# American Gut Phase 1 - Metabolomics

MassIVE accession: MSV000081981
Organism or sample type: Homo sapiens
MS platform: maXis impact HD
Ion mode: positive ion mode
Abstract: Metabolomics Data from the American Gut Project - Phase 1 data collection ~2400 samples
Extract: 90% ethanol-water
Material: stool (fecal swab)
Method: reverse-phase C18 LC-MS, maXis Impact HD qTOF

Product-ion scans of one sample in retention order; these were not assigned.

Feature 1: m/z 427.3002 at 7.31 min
91.0545 : 72, 97.0651 : 62, 139.0679 : 90, 145.0912 : 72, 147.1152 : 65, 161.1324 : 72, 173.0934 : 131, 175.1116 : 65
219.1381 : 62, 237.1648 : 72, 246.9756 : 90, 277.2506 : 69, 279.0845 : 84, 285.2159 : 69, 295.0574 : 56, 308.0074 : 81
340.1562 : 69, 341.2485 : 59, 341.2803 : 56, 342.3120 : 109, 391.6872 : 103, 401.3253 : 62, 425.1898 : 50, 425.2343 : 59
425.3485 : 62, 427.3031 : 1000

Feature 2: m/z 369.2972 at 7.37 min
109.0984 : 33, 117.0027 : 51, 217.0995 : 72, 367.1427 : 101, 369.2964 : 1000

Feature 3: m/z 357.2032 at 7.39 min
99.1163 : 57, 111.0541 : 38, 112.1150 : 36, 131.0691 : 88, 147.0835 : 93, 149.0982 : 42, 150.1039 : 57, 159.1139 : 42
168.1117 : 63, 196.9878 : 38, 217.1608 : 48, 281.2795 : 34, 314.2924 : 74, 332.3040 : 400, 338.3385 : 34, 350.3202 : 40
355.2528 : 48, 355.2784 : 50, 355.3217 : 211, 357.2057 : 1000

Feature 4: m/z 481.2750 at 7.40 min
87.0411 : 79, 97.0627 : 83, 109.0973 : 79, 119.0844 : 106, 128.9557 : 106, 152.1143 : 70, 153.1282 : 60, 211.2204 : 76
213.1863 : 113, 229.1246 : 76, 283.2452 : 76, 305.1275 : 76, 308.3233 : 113, 340.2961 : 76, 377.0842 : 60, 425.2160 : 70
425.3418 : 96, 443.2623 : 93, 466.3608 : 76, 479.2136 : 66, 481.2711 : 1000

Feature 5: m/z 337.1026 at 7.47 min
81.0306 : 45, 85.0990 : 421, 97.0977 : 32, 149.0215 : 1000, 149.0775 : 67, 150.0236 : 93, 151.0772 : 51, 167.0231 : 40
169.0451 : 47, 237.2193 : 38, 287.2724 : 38, 311.8446 : 61, 315.8539 : 57, 335.0032 : 81, 335.1420 : 51, 335.1711 : 49
337.1028 : 549

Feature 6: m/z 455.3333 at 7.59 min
86.0966 : 86, 161.1301 : 52, 171.1405 : 60, 183.1015 : 80, 187.1424 : 72, 196.1192 : 83, 203.1324 : 57, 215.0310 : 57
219.1344 : 80, 284.8160 : 141, 295.2217 : 63, 297.1897 : 52, 315.1081 : 98, 349.8787 : 69, 408.3191 : 55, 411.3652 : 57
414.3067 : 75, 436.3159 : 72, 437.3431 : 63, 439.3457 : 141, 453.2993 : 60, 453.3366 : 83, 455.3342 : 1000

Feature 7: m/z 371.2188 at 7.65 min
167.0542 : 60, 203.1759 : 64, 207.2059 : 87, 222.1133 : 91, 250.9475 : 107, 266.9962 : 124, 268.9747 : 67, 280.9693 : 101
283.2696 : 107, 285.0048 : 235, 286.0125 : 74, 297.2566 : 104, 303.0164 : 107, 352.2874 : 81, 355.0689 : 487, 356.0496 : 67
356.0725 : 101, 357.0667 : 151, 369.2006 : 54, 369.2457 : 94, 369.2885 : 121, 369.3637 : 211, 369.4265 : 60, 371.2204 : 1000

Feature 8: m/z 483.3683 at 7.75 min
80.9461 : 54, 85.1022 : 63, 89.0633 : 54, 97.0993 : 143, 113.1305 : 66, 125.0950 : 223, 133.0885 : 84, 135.1130 : 49
137.1291 : 66, 142.9378 : 52, 152.1051 : 63, 171.1025 : 91, 184.8877 : 56, 190.1066 : 49, 227.1193 : 66, 236.9924 : 80
259.0841 : 49, 283.1713 : 68, 339.3040 : 70, 355.3212 : 68, 433.2065 : 63, 465.3684 : 75, 467.3570 : 59, 481.2709 : 68
481.3486 : 391, 481.3914 : 91, 481.4637 : 66, 483.3678 : 1000

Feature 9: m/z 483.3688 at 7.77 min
81.0676 : 86, 99.0381 : 69, 125.0939 : 100, 140.9574 : 80, 159.1210 : 97, 197.0447 : 73, 228.1350 : 100, 245.1937 : 83
256.2320 : 62, 276.1507 : 80, 292.2260 : 66, 333.2697 : 73, 341.2956 : 62, 349.2004 : 97, 376.2730 : 73, 387.2206 : 62
400.1772 : 83, 423.2626 : 73, 445.3972 : 66, 447.4007 : 73, 448.2095 : 80, 463.2130 : 62, 465.3931 : 90, 481.2813 : 135
481.3615 : 80, 483.3682 : 1000

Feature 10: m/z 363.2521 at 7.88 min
87.0443 : 60, 99.1153 : 371, 149.0206 : 1000, 150.0269 : 41, 167.0332 : 105, 184.8826 : 41, 261.1153 : 73, 265.1352 : 64
320.2574 : 50, 361.1369 : 76, 361.1771 : 64

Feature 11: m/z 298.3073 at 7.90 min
108.0788 : 34, 111.1108 : 28, 132.0651 : 59, 156.1377 : 22, 167.0923 : 29, 201.1663 : 34, 237.9372 : 33, 240.1288 : 33
253.1864 : 30, 256.2135 : 41, 256.2632 : 545, 257.2673 : 47, 281.2517 : 23, 282.8829 : 22, 296.3048 : 48, 298.3096 : 1000

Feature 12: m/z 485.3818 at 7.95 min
87.0426 : 45, 157.1238 : 71, 158.0729 : 78, 165.0895 : 56, 199.1322 : 59, 239.2374 : 66, 307.1883 : 49, 317.1819 : 45
338.2070 : 54, 483.3677 : 132, 483.7871 : 96, 485.3781 : 1000

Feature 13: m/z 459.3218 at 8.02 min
105.0718 : 102, 119.0818 : 66, 121.0986 : 79, 135.0800 : 62, 135.1078 : 102, 183.1131 : 86, 207.0332 : 92, 233.1941 : 72
320.2528 : 76, 399.3372 : 66, 403.2525 : 66, 427.3520 : 56, 453.9890 : 59, 457.2897 : 191, 457.3799 : 109, 459.3189 : 1000

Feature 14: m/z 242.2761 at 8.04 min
85.0997 : 1000, 86.1030 : 166, 220.8749 : 117

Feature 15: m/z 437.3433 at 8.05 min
98.9827 : 35, 113.1289 : 24, 121.0990 : 34, 125.1274 : 33, 135.0051 : 27, 135.1184 : 21, 149.0940 : 59, 159.1131 : 50
161.1376 : 38, 163.1000 : 31, 185.0847 : 36, 187.1523 : 19, 189.1334 : 33, 189.1731 : 23, 191.1761 : 22, 194.9766 : 27
196.1239 : 23, 207.1790 : 44, 230.1587 : 19, 270.1473 : 37, 271.2049 : 20, 285.2313 : 23, 318.8658 : 26, 340.1046 : 31
367.2528 : 28, 385.3497 : 23, 420.3567 : 29, 437.3409 : 1000

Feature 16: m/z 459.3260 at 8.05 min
107.0676 : 90, 131.0883 : 100, 145.1041 : 87, 155.0861 : 120, 157.1012 : 100, 173.1314 : 80, 192.1125 : 57, 195.0153 : 57
201.1622 : 103, 202.1370 : 83, 213.1285 : 87, 255.1834 : 107, 261.1845 : 87, 283.2413 : 133, 303.2347 : 77, 399.3392 : 107
411.3581 : 80, 425.3300 : 73, 427.3609 : 150, 428.3520 : 67, 442.3957 : 80, 457.2828 : 63, 457.3287 : 53, 457.3683 : 73
459.3250 : 1000

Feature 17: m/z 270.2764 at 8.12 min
85.0983 : 44, 95.0833 : 39, 106.0855 : 45, 111.1175 : 62, 115.0517 : 39, 223.0943 : 37, 270.2789 : 1000

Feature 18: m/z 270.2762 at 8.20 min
85.1005 : 81, 93.0707 : 40, 109.1005 : 43, 112.1098 : 44, 142.0065 : 46, 142.9585 : 35, 213.0544 : 51, 270.2792 : 1000

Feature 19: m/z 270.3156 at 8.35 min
85.0976 : 94, 270.3147 : 1000

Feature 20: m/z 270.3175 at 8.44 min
212.1989 : 37, 248.0268 : 47, 253.0862 : 66, 270.3138 : 1000

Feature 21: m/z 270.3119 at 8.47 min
86.1023 : 96, 95.0843 : 80, 125.0697 : 66, 228.2174 : 66, 268.2577 : 69, 270.3147 : 1000

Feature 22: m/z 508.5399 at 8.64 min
99.0797 : 89, 107.0839 : 67, 117.0898 : 136, 139.1102 : 86, 143.0678 : 64, 158.9638 : 59, 175.1346 : 89, 181.9387 : 75
215.1661 : 61, 225.1622 : 64, 239.1420 : 67, 256.2636 : 164, 272.9532 : 59, 291.2190 : 100, 299.1174 : 59, 338.9918 : 81
349.1093 : 61, 349.3117 : 72, 412.1270 : 84, 451.2798 : 70, 459.2375 : 47, 505.3338 : 170, 506.3210 : 67, 508.5430 : 1000

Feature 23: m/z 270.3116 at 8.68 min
85.1022 : 47, 111.1104 : 34, 203.1526 : 49, 223.0610 : 32, 240.2001 : 62, 251.1944 : 45, 252.2036 : 37, 270.3137 : 1000

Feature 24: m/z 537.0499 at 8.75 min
81.0313 : 309, 101.0945 : 81, 108.0839 : 256, 117.0950 : 125, 118.0979 : 112, 120.0379 : 88, 137.1282 : 84, 157.1061 : 106
157.1218 : 84, 175.1348 : 94, 215.1452 : 100, 215.1708 : 94, 256.2647 : 103, 281.3090 : 134, 282.2765 : 1000, 283.2779 : 84
283.8077 : 88, 284.2969 : 100, 299.3058 : 184, 307.1101 : 75, 311.2292 : 125, 340.2962 : 109, 355.0632 : 78, 369.7911 : 94
387.2348 : 88, 429.2698 : 81, 520.4651 : 91, 535.3874 : 109

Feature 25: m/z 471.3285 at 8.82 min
83.0466 : 61, 169.1206 : 55, 175.0174 : 84, 191.1834 : 61, 197.9773 : 61, 202.8983 : 75, 204.0309 : 67, 212.2407 : 55
239.1573 : 58, 256.1617 : 70, 302.0347 : 116, 351.2335 : 90, 411.3685 : 61, 429.3676 : 293, 451.4686 : 87, 468.4628 : 75
468.5571 : 93, 469.4872 : 55, 469.5482 : 58, 471.3237 : 1000

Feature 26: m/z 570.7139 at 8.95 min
87.0427 : 173, 107.9652 : 87, 117.0947 : 107, 158.0783 : 97, 175.1258 : 83, 206.1425 : 103, 214.1353 : 83, 235.0171 : 97
261.1618 : 127, 263.1819 : 103, 282.2882 : 393, 283.2813 : 593, 284.2885 : 167, 300.3318 : 97, 307.1703 : 140, 309.3256 : 127
310.3090 : 143, 311.3117 : 610, 312.3126 : 233, 328.3445 : 153, 389.2532 : 147, 406.4008 : 90, 427.3104 : 123, 458.2962 : 93
556.7407 : 83, 567.5801 : 1000, 568.5627 : 433, 570.7195 : 223

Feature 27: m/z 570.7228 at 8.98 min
87.0415 : 268, 88.0434 : 71, 108.0857 : 117, 157.1082 : 89, 175.1328 : 249, 203.1332 : 86, 213.1090 : 123, 215.1478 : 114
233.1230 : 74, 282.2832 : 277, 283.1671 : 80, 283.2817 : 526, 300.3031 : 160, 310.3113 : 222, 311.3232 : 206, 312.3200 : 501
328.3429 : 68, 329.3426 : 80, 396.3769 : 77, 400.8155 : 98, 439.3173 : 71, 528.6849 : 86, 551.3089 : 80, 566.5862 : 135
567.5073 : 98, 567.5721 : 966, 568.5717 : 292, 570.7220 : 1000

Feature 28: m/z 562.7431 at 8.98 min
281.2952 : 173, 282.2790 : 951, 283.2802 : 131, 299.3019 : 142, 300.3126 : 39, 309.3274 : 153, 310.3101 : 1000, 311.3134 : 134
327.3358 : 138, 559.3781 : 57

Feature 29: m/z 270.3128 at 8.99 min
102.0891 : 38, 225.0593 : 36, 251.1759 : 38, 251.1986 : 53, 270.3154 : 1000

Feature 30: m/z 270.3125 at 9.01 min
85.1010 : 43, 107.9644 : 46, 125.0560 : 46, 186.1895 : 67, 195.0955 : 31, 209.1174 : 46, 209.8731 : 66, 243.1244 : 36
270.3143 : 1000

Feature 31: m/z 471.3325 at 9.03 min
110.0962 : 85, 148.0674 : 99, 153.0019 : 96, 171.0104 : 116, 203.1468 : 99, 203.1886 : 78, 237.2246 : 72, 262.8346 : 109
264.0160 : 96, 306.9807 : 82, 334.7266 : 68, 363.1719 : 102, 451.4416 : 55, 469.3602 : 99, 471.3279 : 1000

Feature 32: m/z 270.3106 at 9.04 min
113.1337 : 1000, 148.0796 : 628, 268.7533 : 514

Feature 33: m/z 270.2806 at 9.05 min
107.1179 : 559, 131.1049 : 677, 149.1302 : 971, 154.1182 : 706, 215.1016 : 618, 231.0403 : 588, 252.1898 : 912, 254.1443 : 706
254.1771 : 1000

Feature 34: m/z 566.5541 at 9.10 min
281.2943 : 156, 282.2792 : 775, 283.2810 : 171, 299.3037 : 213, 309.3261 : 87, 310.3092 : 1000, 311.3144 : 180, 327.3367 : 133
328.3361 : 48

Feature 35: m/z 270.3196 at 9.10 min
85.1003 : 879, 109.0988 : 1000, 192.1369 : 727, 206.1999 : 788, 214.2378 : 848, 229.1186 : 848, 251.1967 : 636, 268.7805 : 909

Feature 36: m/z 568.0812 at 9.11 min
117.0891 : 51, 281.2955 : 135, 282.2791 : 1000, 283.2820 : 273, 284.2867 : 31, 299.3054 : 195, 309.3274 : 122, 310.3103 : 960
311.3140 : 287, 312.3226 : 34, 327.3343 : 269, 565.5673 : 777, 566.5668 : 391

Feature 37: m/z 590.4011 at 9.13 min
99.0797 : 43, 186.1225 : 38, 233.1710 : 79, 234.1716 : 54, 248.1679 : 42, 267.8435 : 35, 306.2051 : 43, 310.3089 : 203
327.3306 : 41, 424.4078 : 33, 425.7565 : 32, 439.9873 : 32, 516.3394 : 40, 544.6547 : 32, 559.0350 : 38, 573.9239 : 32
587.3245 : 32, 587.4537 : 56, 587.5511 : 1000, 587.7703 : 31, 588.4037 : 89, 588.5614 : 559, 588.8811 : 59, 590.4004 : 364

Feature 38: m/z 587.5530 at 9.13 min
87.0453 : 52, 99.0798 : 23, 115.0736 : 35, 147.0754 : 38, 157.1219 : 20, 175.1319 : 24, 233.1719 : 21, 245.1405 : 23
257.1317 : 39, 264.2657 : 28, 283.2588 : 24, 285.1426 : 21, 308.2718 : 27, 310.8249 : 26, 323.1378 : 32, 327.2716 : 25
354.2062 : 20, 363.0465 : 21, 387.7637 : 25, 440.2867 : 30, 445.2773 : 29, 449.8187 : 29, 491.7249 : 31, 537.3272 : 22
554.8711 : 22, 568.0253 : 40, 585.9794 : 23, 587.5505 : 1000

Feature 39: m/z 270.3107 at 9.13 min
85.0979 : 1000, 93.0672 : 578, 234.2041 : 444, 253.1109 : 733

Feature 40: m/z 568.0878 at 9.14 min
175.1315 : 50, 281.2924 : 156, 282.2791 : 913, 283.2812 : 201, 299.3059 : 166, 300.3071 : 61, 309.3269 : 125, 310.3101 : 1000
311.3126 : 300, 327.3363 : 152, 565.5674 : 801, 566.5691 : 427

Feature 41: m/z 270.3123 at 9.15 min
107.0854 : 889, 143.0849 : 750, 160.1543 : 500, 172.1647 : 805, 187.0664 : 833, 225.1037 : 556, 228.2448 : 1000, 251.2311 : 583
252.2281 : 695

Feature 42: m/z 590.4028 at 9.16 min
87.0443 : 47, 101.0944 : 52, 115.0750 : 36, 117.0875 : 42, 137.0988 : 40, 186.1178 : 70, 198.1326 : 43, 205.1335 : 47
247.8101 : 36, 282.2013 : 39, 284.9868 : 36, 286.8541 : 54, 302.2050 : 39, 310.2957 : 52, 331.2438 : 47, 352.3217 : 35
364.9982 : 36, 429.7991 : 39, 440.4124 : 39, 485.2901 : 47, 587.2910 : 42, 587.3810 : 56, 587.4525 : 78, 587.5472 : 1000
588.2072 : 53, 588.3825 : 64, 588.5543 : 652, 590.3979 : 361

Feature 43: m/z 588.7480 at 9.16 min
91.0536 : 366, 117.0861 : 427, 145.1050 : 403, 159.1357 : 293, 186.1184 : 366, 190.8991 : 341, 229.1366 : 427, 233.1738 : 1000
237.0708 : 341, 244.1746 : 573, 255.1593 : 293, 267.1777 : 439, 272.2482 : 329, 306.1666 : 305, 310.3079 : 329, 342.2166 : 390
447.2943 : 317, 467.8188 : 378, 531.2440 : 317, 558.0102 : 366, 585.5612 : 305, 586.0431 : 378

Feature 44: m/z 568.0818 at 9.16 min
87.0415 : 40, 281.2949 : 181, 282.2783 : 1000, 283.2827 : 329, 299.3038 : 224, 300.3083 : 56, 309.3271 : 152, 310.3108 : 993
311.3133 : 276, 312.3206 : 40, 327.3372 : 186, 328.3425 : 90, 565.5670 : 896, 566.5712 : 411

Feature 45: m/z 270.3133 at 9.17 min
159.1201 : 36, 193.1961 : 24, 201.0922 : 27, 228.1155 : 40, 241.0806 : 26, 270.3142 : 1000

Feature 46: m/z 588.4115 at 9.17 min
80.9445 : 297, 81.0310 : 725, 99.0779 : 329, 102.0992 : 373, 117.0886 : 1000, 175.1299 : 329, 178.1057 : 406, 228.8174 : 385
244.1752 : 615, 248.0989 : 340, 256.2347 : 340, 273.1898 : 385, 299.0678 : 297, 302.2135 : 308, 303.2225 : 549, 310.3085 : 626
325.1398 : 395, 325.3037 : 308, 438.3031 : 395, 475.1978 : 297, 495.8357 : 286, 511.1586 : 297, 516.8293 : 286, 525.3608 : 385
566.3762 : 275, 585.9086 : 406, 586.2522 : 275

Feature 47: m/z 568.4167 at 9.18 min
117.0916 : 62, 166.1270 : 71, 175.1337 : 54, 204.1564 : 35, 281.2939 : 158, 282.2796 : 875, 283.2817 : 244, 299.3057 : 221
300.3074 : 44, 309.3270 : 174, 310.3095 : 833, 311.3127 : 280, 327.3351 : 172, 328.3408 : 66, 565.5663 : 1000, 566.5714 : 446

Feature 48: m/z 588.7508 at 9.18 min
111.1127 : 386, 117.0899 : 454, 151.1088 : 386, 153.0908 : 375, 166.1267 : 454, 175.1313 : 613, 188.9048 : 295, 212.1924 : 307
223.0442 : 341, 227.8048 : 386, 228.8181 : 375, 233.1835 : 534, 244.1648 : 307, 247.8341 : 557, 267.1763 : 636, 269.9318 : 443
273.1760 : 364, 310.3097 : 1000, 447.2885 : 364, 447.8194 : 307, 455.9839 : 466, 496.3275 : 398, 516.3348 : 489, 550.7628 : 409
558.0104 : 341, 578.3842 : 477, 586.3686 : 443, 588.7582 : 375

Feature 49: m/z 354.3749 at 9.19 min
79.0563 : 120, 89.0552 : 57, 100.0744 : 104, 114.0893 : 101, 130.9509 : 161, 133.0870 : 104, 139.0627 : 126, 152.9122 : 54
185.0755 : 88, 310.3131 : 60, 326.2809 : 76, 335.2856 : 76, 336.0699 : 60, 338.3362 : 120, 354.3723 : 1000

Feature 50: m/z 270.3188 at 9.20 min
81.0675 : 457, 85.0989 : 1000, 111.0769 : 370, 172.9752 : 333, 195.1418 : 210, 201.0863 : 235, 215.1772 : 370, 250.8523 : 346

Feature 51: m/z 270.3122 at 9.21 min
127.1491 : 33, 135.1171 : 54, 175.0628 : 48, 225.1092 : 29, 268.2351 : 32, 270.3134 : 1000
